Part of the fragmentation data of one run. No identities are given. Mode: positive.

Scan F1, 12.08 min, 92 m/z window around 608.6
355.066 999
558.715 542
557.716 528
474.715 487
546.693 454
480.733 452
567.350 447
552.750 443
544.864 440
445.791 422
566.701 420
537.658 396
584.663 384
527.684 379

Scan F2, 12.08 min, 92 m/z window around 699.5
586.671 999
640.596 907
604.683 827
608.650 803
548.718 763
577.641 757
588.785 738
595.661 715
689.150 684
631.695 655
624.997 651
526.670 648
618.704 648
564.627 645

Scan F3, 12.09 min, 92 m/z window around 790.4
682.590 999
712.594 765
578.728 709
643.669 626
546.748 540
660.696 491
687.633 460
656.570 449
616.804 435
1126.509 428
594.708 427
787.551 402
735.659 389
735.556 389

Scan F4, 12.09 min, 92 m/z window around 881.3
806.586 999
709.619 967
746.629 806
693.669 777
632.825 742
721.572 732
720.603 731
753.621 685
562.562 673
687.568 655
807.548 645
760.591 626
740.529 618
793.668 576

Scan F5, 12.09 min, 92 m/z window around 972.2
799.520 999
730.734 868
789.491 812
750.585 792
722.606 777
717.545 774
851.720 750
811.463 732
635.646 729
790.594 722
891.479 719
728.509 694
719.592 689
808.534 685

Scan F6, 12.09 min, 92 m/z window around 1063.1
868.446 999
829.299 854
819.508 606
915.451 577
892.352 570
817.612 545
806.686 541
845.553 493
841.629 492
836.592 490
641.683 483
755.555 466
876.440 439
722.516 399

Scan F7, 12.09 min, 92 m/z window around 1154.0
924.431 999
819.542 940
1019.388 787
1083.404 721
1053.315 711
1030.504 703
763.619 681
932.481 669
874.572 648
864.460 644
938.434 629
939.647 629
802.614 620
1010.359 609

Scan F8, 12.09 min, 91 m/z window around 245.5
269.955 999
271.953 976
279.156 605
223.061 533
217.103 485
149.020 457
182.959 413
205.081 336
223.986 314
239.087 294
281.047 278
273.953 199
271.184 199
273.163 195

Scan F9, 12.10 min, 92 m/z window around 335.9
281.048 999
297.080 658
301.138 602
282.050 271
299.070 251
298.079 191
339.173 187
313.902 167
283.046 167
360.883 150
371.098 122
308.087 120
358.884 111
335.219 111

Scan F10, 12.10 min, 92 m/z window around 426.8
449.789 999
441.799 644
445.793 637
371.791 495
404.791 412
450.789 367
442.799 283
443.797 250
447.792 213
467.805 209
446.788 199
413.803 194
385.230 182
367.804 178

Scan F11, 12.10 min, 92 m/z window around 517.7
445.795 999
441.798 869
449.787 607
442.799 354
443.798 269
446.794 253
371.793 226
447.791 182
545.372 177
404.787 153
463.802 123
482.824 115
459.807 112
486.820 89

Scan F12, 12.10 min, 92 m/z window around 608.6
355.066 999
568.346 764
567.364 729
544.743 509
538.796 506
498.748 487
214.917 480
558.713 455
471.772 446
576.794 431
534.653 430
593.387 422
537.698 416
572.712 399

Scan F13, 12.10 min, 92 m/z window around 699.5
533.655 999
595.658 573
550.717 516
547.609 497
622.710 476
609.626 470
534.672 441
620.675 438
561.747 434
544.715 428
589.733 427
738.284 418
531.708 406
621.634 402

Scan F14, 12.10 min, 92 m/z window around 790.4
622.524 999
616.761 928
596.177 913
669.641 863
584.733 839
640.606 811
615.652 795
590.682 779
637.080 741
762.585 737
732.479 722
730.635 685
650.547 681
646.576 679

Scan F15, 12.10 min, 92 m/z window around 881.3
718.005 999
816.644 837
803.787 831
610.724 790
694.622 772
650.600 747
722.628 716
697.557 703
834.566 692
793.613 675
781.568 670
623.528 665
622.704 664
758.526 660

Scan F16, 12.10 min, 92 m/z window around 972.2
857.488 999
799.520 929
838.610 805
828.526 800
868.517 782
859.543 741
846.444 699
931.692 694
897.571 681
870.502 671
693.583 665
849.573 589
845.493 588
772.649 562

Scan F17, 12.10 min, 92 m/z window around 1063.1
856.593 999
807.385 931
762.718 830
789.583 767
871.533 725
836.673 711
818.460 703
806.635 698
795.483 693
785.602 689
781.569 687
905.447 658
791.519 615
739.562 557

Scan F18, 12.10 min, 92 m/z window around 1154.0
907.512 999
957.483 733
1065.519 696
1039.404 687
986.439 670
855.426 623
1026.434 607
988.550 596
971.470 591
933.791 579
870.474 559
919.506 539
979.494 519
920.597 503

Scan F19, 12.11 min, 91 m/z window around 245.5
269.955 999
271.954 905
223.061 391
182.959 341
279.156 330
223.986 320
273.953 208
217.104 193
214.913 179
149.020 167
239.087 166
281.048 166
205.082 140
230.884 137

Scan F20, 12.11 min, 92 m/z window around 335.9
281.048 999
297.079 740
301.137 635
282.048 331
299.064 250
313.902 192
298.080 189
360.887 184
283.045 180
339.176 160
300.875 141
308.085 134
258.859 119
358.883 116

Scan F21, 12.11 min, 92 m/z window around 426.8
449.788 999
445.792 516
441.797 400
404.790 365
371.792 313
450.790 275
447.793 200
467.794 181
375.787 176
442.797 154
443.798 154
402.790 150
359.793 141
463.807 131

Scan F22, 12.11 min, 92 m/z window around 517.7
445.792 999
441.795 955
449.785 567
442.798 360
446.791 280
443.797 263
545.374 229
371.790 220
447.791 197
404.785 173
463.800 136
486.820 129
482.824 128
439.802 126

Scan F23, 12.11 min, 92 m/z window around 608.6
355.062 999
567.350 774
512.690 691
478.740 584
570.711 577
486.725 491
567.370 483
522.646 480
547.735 476
484.730 476
482.705 475
535.741 471
441.798 468
476.707 444

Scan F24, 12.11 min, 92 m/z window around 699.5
479.787 999
607.644 977
612.602 921
555.715 849
545.637 757
636.609 757
572.618 747
649.634 734
471.766 704
429.086 671
537.656 668
534.744 666
554.723 650
597.653 645

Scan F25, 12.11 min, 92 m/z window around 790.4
622.557 999
610.662 989
539.669 930
678.636 913
731.573 902
704.777 886
763.180 830
603.636 820
599.656 817
719.683 805
690.652 789
658.414 771
632.691 755
768.775 740

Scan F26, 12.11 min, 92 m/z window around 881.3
677.524 999
815.474 950
758.665 916
705.651 816
743.597 767
715.576 753
804.629 653
796.558 650
769.494 639
758.558 634
740.560 627
737.572 625
703.745 611
657.665 591

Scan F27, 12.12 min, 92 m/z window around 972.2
838.526 999
751.530 946
785.624 930
631.735 834
930.357 728
883.475 710
867.531 703
807.463 679
803.525 677
801.552 676
795.464 674
639.617 671
760.672 659
752.510 655

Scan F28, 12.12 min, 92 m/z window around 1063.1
871.552 999
860.362 818
925.480 757
968.588 558
937.537 549
927.511 545
920.463 543
851.610 523
749.505 490
945.361 490
728.564 484
868.412 469
864.437 468
832.616 460

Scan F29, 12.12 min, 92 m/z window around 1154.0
988.440 999
807.469 813
865.622 655
1012.488 607
911.533 576
910.420 575
873.521 563
1048.511 549
1047.415 548
805.604 541
1016.387 540
987.308 533
896.599 507
853.628 495

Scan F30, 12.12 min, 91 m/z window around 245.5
269.956 999
271.954 820
182.961 384
223.062 334
223.986 294
279.157 255
149.021 216
239.086 212
214.914 210
273.953 166
207.030 161
281.050 158
217.105 157
205.084 153

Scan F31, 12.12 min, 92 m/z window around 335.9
281.048 999
301.138 707
297.080 655
282.050 286
299.069 261
298.082 191
313.905 183
258.862 153
358.887 146
283.047 144
360.883 142
300.871 130
302.141 120
371.099 117

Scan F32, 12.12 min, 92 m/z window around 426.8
449.789 999
441.797 913
445.791 792
371.791 549
404.785 507
443.802 408
442.797 361
425.217 350
446.799 337
447.785 316
450.786 305
413.799 285
413.258 281
399.342 275

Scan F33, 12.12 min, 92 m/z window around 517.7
445.793 999
441.798 857
449.789 543
442.799 364
443.798 324
446.793 277
371.793 234
447.792 193
404.790 171
545.376 158
459.810 144
439.803 134
486.819 130
482.824 129

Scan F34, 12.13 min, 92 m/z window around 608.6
567.366 999
355.067 767
569.421 654
356.069 596
610.174 586
572.343 553
486.675 537
583.681 515
457.800 495
403.771 477
488.753 458
548.716 456
214.915 441
498.761 435

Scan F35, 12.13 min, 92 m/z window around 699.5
562.663 999
673.618 994
570.743 892
599.686 750
619.640 739
588.671 720
593.672 677
598.676 656
738.296 624
536.697 621
620.690 620
581.172 600
608.709 567
605.653 565

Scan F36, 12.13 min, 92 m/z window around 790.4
714.630 999
618.695 930
658.630 922
661.584 887
594.628 841
703.551 762
695.580 758
666.605 742
644.585 730
732.559 700
730.660 699
713.702 691
686.594 678
671.506 670

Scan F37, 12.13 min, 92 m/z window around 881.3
761.654 999
758.523 997
831.502 762
581.694 708
821.640 561
741.689 533
725.625 527
849.602 513
790.529 495
786.523 494
754.623 484
738.541 479
713.544 470
698.571 465

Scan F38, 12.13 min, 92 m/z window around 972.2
750.485 999
708.507 832
710.615 764
671.573 742
793.677 734
795.658 661
788.523 659
755.611 644
741.678 639
729.459 633
685.538 614
853.424 609
808.518 593
795.490 588

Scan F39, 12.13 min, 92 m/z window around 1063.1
852.447 999
900.373 616
844.541 597
826.008 590
792.523 578
876.456 540
860.421 535
750.418 500
712.535 457
986.474 430
962.516 425
900.473 411
852.517 400
825.576 393

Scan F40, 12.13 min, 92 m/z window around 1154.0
991.483 999
885.463 944
985.383 830
980.517 745
964.501 739
953.390 735
916.407 720
884.543 708
762.632 694
990.421 666
950.368 652
745.572 650
940.328 649
934.455 646

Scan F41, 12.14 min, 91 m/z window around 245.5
269.956 999
271.954 860
223.061 358
182.960 290
223.985 275
149.019 250
217.103 225
279.156 213
273.952 197
214.914 188
281.049 185
205.084 147
207.028 140
239.087 140

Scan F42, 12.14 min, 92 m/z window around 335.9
281.048 999
297.080 786
301.137 598
299.068 333
282.048 308
313.904 207
360.882 179
298.079 169
283.043 163
258.859 151
272.875 146
300.872 127
308.085 107
351.210 107

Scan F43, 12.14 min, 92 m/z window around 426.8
449.785 999
441.792 580
404.789 542
371.792 444
445.788 440
442.796 304
421.327 269
393.298 251
432.881 229
443.800 224
359.796 205
385.229 198
399.339 194
372.791 188

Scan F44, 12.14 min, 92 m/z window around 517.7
441.799 999
445.793 927
449.785 435
442.799 329
446.795 292
443.798 273
371.792 246
404.789 180
447.792 171
482.824 158
459.808 144
439.802 124
486.819 116
450.789 105

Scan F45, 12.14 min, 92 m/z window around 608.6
569.415 999
567.355 804
591.392 767
355.069 741
356.067 584
570.415 565
566.685 509
556.724 478
516.739 461
572.307 431
442.797 391
608.725 375
536.693 365
586.663 355

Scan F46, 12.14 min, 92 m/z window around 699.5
558.724 999
429.085 992
619.673 982
561.723 935
571.802 876
584.642 818
628.653 777
524.700 775
509.734 763
621.679 702
596.637 688
591.641 685
580.653 679
682.648 662

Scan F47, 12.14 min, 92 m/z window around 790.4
633.633 999
635.699 904
634.687 903
608.651 884
612.790 856
693.635 809
666.673 793
701.669 780
697.621 744
538.157 742
664.619 726
652.565 719
636.680 711
760.468 706

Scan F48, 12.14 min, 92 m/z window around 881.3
663.508 999
767.607 971
735.541 950
713.551 869
695.698 858
758.496 827
666.686 775
762.780 760
598.675 735
678.589 652
772.646 626
769.462 625
752.546 618
704.603 598

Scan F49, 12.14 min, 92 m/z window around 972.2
819.562 999
816.498 920
910.521 810
842.565 779
802.579 760
879.488 756
710.622 716
863.492 710
836.555 699
834.452 698
797.693 682
683.581 632
864.399 631
815.476 613

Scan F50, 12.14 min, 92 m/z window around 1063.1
938.546 999
863.671 862
841.604 694
774.562 665
780.548 607
903.441 588
723.668 585
867.541 576
696.671 574
852.517 571
951.357 537
911.587 525
902.473 522
900.668 522

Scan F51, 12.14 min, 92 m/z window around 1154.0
911.494 999
960.386 855
988.376 694
982.499 622
926.542 604
825.030 570
953.467 545
936.559 506
933.446 505
924.534 503
877.413 490
1004.396 490
1003.449 489
844.534 449

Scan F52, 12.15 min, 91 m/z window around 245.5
269.956 999
271.953 883
223.061 375
182.959 347
223.984 283
239.087 225
149.020 223
273.953 197
217.105 195
279.158 192
281.049 167
214.914 150
205.084 144
238.913 131

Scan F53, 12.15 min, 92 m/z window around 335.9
281.049 999
297.079 693
301.138 649
299.069 288
282.049 268
298.081 215
360.883 203
313.902 180
283.046 146
272.878 145
300.870 140
355.064 135
358.887 131
308.087 127

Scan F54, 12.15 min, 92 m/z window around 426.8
449.785 999
441.797 796
445.787 597
371.792 441
447.796 337
404.788 289
399.340 288
442.796 271
385.805 245
443.794 236
393.288 229
446.790 225
415.806 221
451.802 218

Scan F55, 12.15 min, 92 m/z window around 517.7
441.800 999
445.789 836
442.798 353
449.785 346
443.796 313
371.793 271
446.791 247
459.812 170
447.794 151
463.802 151
482.825 146
486.818 143
439.803 113
404.791 109

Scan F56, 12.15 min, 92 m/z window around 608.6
569.404 999
591.391 365
570.415 293
436.302 195
567.363 187
355.063 179
160.130 156
570.716 155
592.400 139
569.447 139
356.072 137
562.713 125
558.828 111
561.724 107

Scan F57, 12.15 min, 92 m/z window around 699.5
598.668 999
597.698 526
599.679 509
639.691 507
671.688 500
589.822 469
690.170 429
483.732 424
567.619 424
616.806 424
530.748 410
529.811 410
620.539 407
502.709 400

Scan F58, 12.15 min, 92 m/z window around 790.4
723.612 999
594.642 970
690.571 941
672.518 894
684.661 833
577.233 797
653.645 712
628.631 699
639.672 671
616.744 659
666.623 651
614.697 625
528.760 610
564.640 567

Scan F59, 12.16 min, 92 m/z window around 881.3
922.008 999
729.793 769
767.565 739
754.676 684
720.552 668
702.721 613
705.518 567
779.521 497
709.578 474
683.616 442
749.414 438
737.635 435
725.595 431
649.645 408

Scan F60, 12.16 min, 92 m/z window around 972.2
774.536 999
863.546 844
764.560 794
718.579 715
838.599 535
816.650 527
755.755 507
741.619 503
742.613 503
842.507 476
839.582 475
776.628 457
761.645 453
747.514 449

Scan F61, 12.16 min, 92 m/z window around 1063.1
819.538 999
823.493 787
793.548 737
921.443 719
995.427 708
876.488 701
894.549 671
870.837 662
809.478 638
791.625 631
784.576 628
758.580 618
726.561 605
782.587 558

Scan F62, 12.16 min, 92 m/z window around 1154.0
916.492 999
1004.403 965
904.337 954
1051.410 823
1032.408 816
863.542 746
876.566 677
860.478 670
823.629 656
955.560 628
978.384 596
908.375 574
1018.395 567
851.619 556

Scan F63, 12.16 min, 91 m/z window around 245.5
269.955 999
271.953 865
223.061 367
182.959 356
279.156 318
223.987 257
149.021 242
239.087 238
217.103 227
281.046 208
205.083 204
214.914 196
273.950 196
207.030 166

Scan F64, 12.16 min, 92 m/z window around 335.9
281.048 999
297.080 812
301.138 609
282.049 287
298.081 260
313.901 190
283.046 173
360.886 158
299.077 155
300.873 146
299.057 144
308.087 137
358.886 119
351.210 105

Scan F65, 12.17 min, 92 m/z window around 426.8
441.800 999
449.791 992
445.792 673
371.795 631
404.788 471
421.326 420
429.083 395
393.292 374
399.341 320
447.789 319
320.916 310
389.815 287
430.895 281
413.798 280

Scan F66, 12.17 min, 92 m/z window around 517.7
445.794 999
441.798 998
449.786 626
442.798 359
443.799 315
446.794 302
371.794 205
447.793 192
459.812 189
482.822 166
486.818 163
463.802 158
439.806 137
450.785 123

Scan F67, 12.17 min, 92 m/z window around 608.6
569.413 999
591.395 471
436.305 264
160.130 252
570.414 231
592.399 152
355.067 99
437.304 92
570.442 89
554.697 65
441.802 65
549.751 63
537.751 55
610.194 55

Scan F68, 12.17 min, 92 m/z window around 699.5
554.736 999
613.573 985
562.696 975
629.669 964
655.679 950
626.573 862
617.674 857
597.678 842
526.741 791
587.647 771
571.593 760
590.707 741
719.363 711
581.648 703

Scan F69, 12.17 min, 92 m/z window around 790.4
695.627 999
707.622 762
737.624 751
612.613 709
634.587 619
585.681 595
534.655 568
626.633 564
642.636 519
595.651 500
725.614 496
719.574 494
573.651 490
702.652 489

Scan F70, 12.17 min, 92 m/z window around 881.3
712.588 999
705.524 960
777.554 899
719.552 831
753.488 744
699.783 683
850.639 678
778.663 648
776.762 647
770.587 645
768.527 644
681.581 640
754.434 638
649.564 625

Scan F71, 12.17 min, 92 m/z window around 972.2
754.484 999
830.513 806
742.497 762
864.387 740
830.662 726
817.414 720
754.587 692
795.604 592
861.561 575
853.611 572
810.616 558
793.608 552
766.611 542
761.529 540

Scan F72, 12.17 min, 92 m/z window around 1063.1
860.517 999
833.516 983
913.557 950
705.690 905
880.450 855
946.521 806
826.669 791
870.525 773
870.421 773
850.549 764
917.491 754
865.512 732
954.479 728
926.409 718

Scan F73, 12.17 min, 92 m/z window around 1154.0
912.424 999
955.397 949
893.466 847
875.543 839
920.477 753
902.533 710
946.508 654
936.461 651
874.366 629
919.490 573
892.392 564
879.379 560
977.354 554
948.627 546

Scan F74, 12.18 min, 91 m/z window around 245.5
269.956 999
271.954 881
223.062 441
182.960 424
223.988 373
279.155 288
149.020 271
217.104 240
239.087 222
281.049 216
205.083 207
207.028 186
285.210 179
273.951 179

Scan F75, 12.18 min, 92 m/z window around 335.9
281.047 999
297.081 679
301.138 603
282.048 352
298.078 225
283.045 177
360.885 175
313.905 172
299.078 163
300.869 119
358.885 119
355.066 117
308.085 117
371.097 117

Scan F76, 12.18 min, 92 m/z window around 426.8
449.789 999
441.794 880
445.794 622
443.798 372
442.800 351
371.795 346
404.789 304
399.338 257
450.785 243
430.882 235
446.800 209
421.327 201
447.792 190
393.290 178

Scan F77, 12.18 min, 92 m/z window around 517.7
441.798 999
445.793 879
449.784 408
442.799 405
443.798 342
371.791 310
446.792 256
447.791 164
459.809 159
482.827 146
463.799 136
439.799 133
404.791 130
486.823 129

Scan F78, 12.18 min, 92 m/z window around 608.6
569.411 999
591.394 418
570.416 329
436.301 229
160.129 192
592.396 136
437.307 46
589.669 45
355.063 44
571.433 44

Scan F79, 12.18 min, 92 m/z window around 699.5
612.660 999
619.667 973
576.737 909
526.719 898
543.791 882
615.216 876
551.731 830
623.690 787
570.705 783
601.657 742
506.798 738
656.668 646
355.075 641
637.640 637

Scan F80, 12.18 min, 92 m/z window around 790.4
733.573 999
627.578 990
500.845 825
564.681 782
593.663 738
738.690 716
701.525 698
655.664 675
648.638 671
633.661 663
558.731 654
596.693 643
553.666 620
673.592 616

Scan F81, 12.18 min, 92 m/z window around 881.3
794.586 999
673.633 678
725.554 502
821.495 481
711.621 448
853.411 436
641.707 425
769.991 414
758.596 411
750.545 409
722.721 401
720.963 401
798.633 395
681.663 390

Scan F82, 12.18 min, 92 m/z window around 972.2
760.484 999
816.448 670
682.620 668
909.465 642
721.555 630
792.528 630
798.554 602
885.459 571
806.546 545
648.653 543
801.612 543
799.573 542
749.689 525
887.515 508

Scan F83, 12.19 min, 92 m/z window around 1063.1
877.510 999
822.369 930
880.427 693
861.606 685
846.428 679
810.475 665
764.632 646
754.926 570
856.596 569
749.579 568
977.473 568
934.590 555
707.580 552
868.547 535

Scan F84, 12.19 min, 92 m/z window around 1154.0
978.419 999
852.552 725
956.374 603
952.354 493
927.458 432
917.385 403
881.490 395
991.361 391
980.492 389
969.463 387
947.450 382
891.529 371
868.520 366
842.421 360

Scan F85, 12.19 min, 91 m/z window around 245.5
269.955 999
271.954 853
182.958 334
223.061 325
223.985 282
279.158 258
149.020 218
217.102 211
214.915 209
281.047 208
285.210 196
239.087 192
273.952 192
205.082 171

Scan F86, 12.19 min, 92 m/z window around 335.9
281.048 999
301.138 684
297.078 640
282.049 287
299.069 277
313.902 187
360.884 186
298.081 165
283.043 147
358.889 120
258.861 119
302.145 101
351.212 99
308.086 99

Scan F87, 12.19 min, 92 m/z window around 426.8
449.786 999
441.798 695
445.796 658
371.792 366
404.784 321
442.798 283
443.800 270
421.325 249
399.349 247
447.801 233
463.807 231
450.785 221
445.115 214
413.801 212

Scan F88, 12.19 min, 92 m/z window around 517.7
441.799 999
445.794 790
442.799 398
449.788 328
443.800 295
371.794 270
446.793 261
447.793 183
482.824 183
459.809 154
439.803 136
404.785 135
463.802 127
486.819 126

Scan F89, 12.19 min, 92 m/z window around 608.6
569.409 999
591.394 502
570.417 339
160.130 258
436.299 220
592.396 171
571.423 82
593.404 71
567.361 65
445.796 61
355.063 57
437.309 55
441.802 53
485.750 51

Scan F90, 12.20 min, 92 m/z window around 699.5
599.732 999
547.657 927
629.684 813
576.672 807
653.595 798
441.801 782
540.772 781
691.175 757
541.669 726
525.669 715
597.650 675
556.721 623
584.632 580
535.651 556

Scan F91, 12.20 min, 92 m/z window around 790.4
598.647 999
652.604 967
713.637 745
659.590 716
660.591 665
530.707 619
665.562 514
638.701 503
758.463 494
612.589 493
701.606 475
724.622 429
540.867 417
684.556 417

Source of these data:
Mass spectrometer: TripleTOF 6600
